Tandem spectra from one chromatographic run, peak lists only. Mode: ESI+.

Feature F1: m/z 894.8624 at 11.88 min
(894.8626,1.00), (612.6083,0.14), (262.2535,0.10)
(614.6235,0.06), (264.2692,0.05), (392.3895,0.01)
(892.0351,0.01), (593.5464,0.01), (597.4894,0.01)

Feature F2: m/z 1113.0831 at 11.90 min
(1113.0887,1.00), (856.8470,0.25), (830.8321,0.13)
(884.8808,0.08), (858.8631,0.07), (1035.9312,0.04)
(758.7387,0.03), (874.8547,0.03), (828.8160,0.03)
(870.8646,0.03), (848.8444,0.02), (772.7565,0.02)
(620.6375,0.02), (602.6212,0.01)

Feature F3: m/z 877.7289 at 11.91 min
(578.5217,1.00), (604.5383,0.78), (577.5185,0.66)
(603.5343,0.41), (576.5056,0.12), (860.7777,0.07)
(580.5350,0.07), (575.5026,0.06), (579.5298,0.05)
(606.5518,0.04)

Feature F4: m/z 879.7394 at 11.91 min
(879.7438,1.00), (578.5224,0.14), (606.5527,0.13)
(580.5355,0.12), (579.5297,0.09), (605.5473,0.08)
(577.5189,0.07), (876.9664,0.02), (604.5375,0.02)
(597.4849,0.02), (623.5015,0.01), (599.5006,0.01)
(575.5042,0.01), (862.7896,0.01), (603.5345,0.01)
(601.5196,0.01)

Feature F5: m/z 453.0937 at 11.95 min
(259.0647,1.00), (217.0181,0.32), (453.0925,0.27)

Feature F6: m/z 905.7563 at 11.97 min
(905.7626,1.00), (606.5522,0.69), (604.5377,0.45)
(605.5487,0.40), (603.5332,0.23), (608.5688,0.04)
(632.5679,0.04), (578.5197,0.04), (888.8094,0.03)
(623.5020,0.03)

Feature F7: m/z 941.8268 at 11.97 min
(941.8282,1.00), (905.7557,0.12), (59.0641,0.08)
(606.5499,0.07), (604.5365,0.05), (881.7606,0.04)
(605.5466,0.04), (883.7649,0.04), (856.7422,0.04)
(603.5364,0.03), (623.4979,0.01), (601.5113,0.01)
(628.5253,0.01), (632.5786,0.01), (607.5391,0.01)
(578.5251,0.01)

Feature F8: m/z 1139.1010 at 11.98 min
(1139.1012,1.00), (882.8644,0.20), (856.8480,0.19)
(858.8674,0.07), (854.8353,0.07), (884.8789,0.06)
(784.7521,0.05), (770.7339,0.02), (620.6363,0.02)
(868.8571,0.02), (870.8322,0.02), (874.8576,0.02)
(701.6870,0.01), (910.8797,0.01), (798.7667,0.01)
(900.8666,0.01), (902.8927,0.01), (600.5938,0.01)
(606.6059,0.01)

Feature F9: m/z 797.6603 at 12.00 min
(524.4752,1.00), (797.6621,0.61), (523.4723,0.56)
(552.5073,0.48), (551.5027,0.22), (496.4433,0.06)
(495.4370,0.05), (604.0334,0.04)

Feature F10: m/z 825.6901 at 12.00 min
(825.6959,1.00), (552.5068,0.19), (551.5012,0.09)
(524.4781,0.05), (580.5386,0.04), (523.4709,0.03)
(579.5312,0.02), (525.4785,0.02), (526.4810,0.01)
(823.0853,0.01), (550.4896,0.01), (569.4569,0.01)

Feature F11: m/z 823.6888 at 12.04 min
(550.4916,1.00), (524.4759,0.66), (578.5227,0.60)
(549.4880,0.49), (523.4728,0.33), (577.5185,0.25)
(552.5068,0.15), (551.5023,0.08), (522.4597,0.05)

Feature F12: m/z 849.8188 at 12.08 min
(576.5076,1.00), (550.4920,0.94), (549.4886,0.53)
(575.5037,0.47), (578.5231,0.45), (604.5384,0.31)
(552.5074,0.25), (577.5195,0.23), (551.5035,0.16)
(603.5336,0.13), (832.7474,0.06), (548.4752,0.05)

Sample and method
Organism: Homo sapiens
Method: QTOF positive mode
Material: white subcutaneous adipose tissue
Dataset: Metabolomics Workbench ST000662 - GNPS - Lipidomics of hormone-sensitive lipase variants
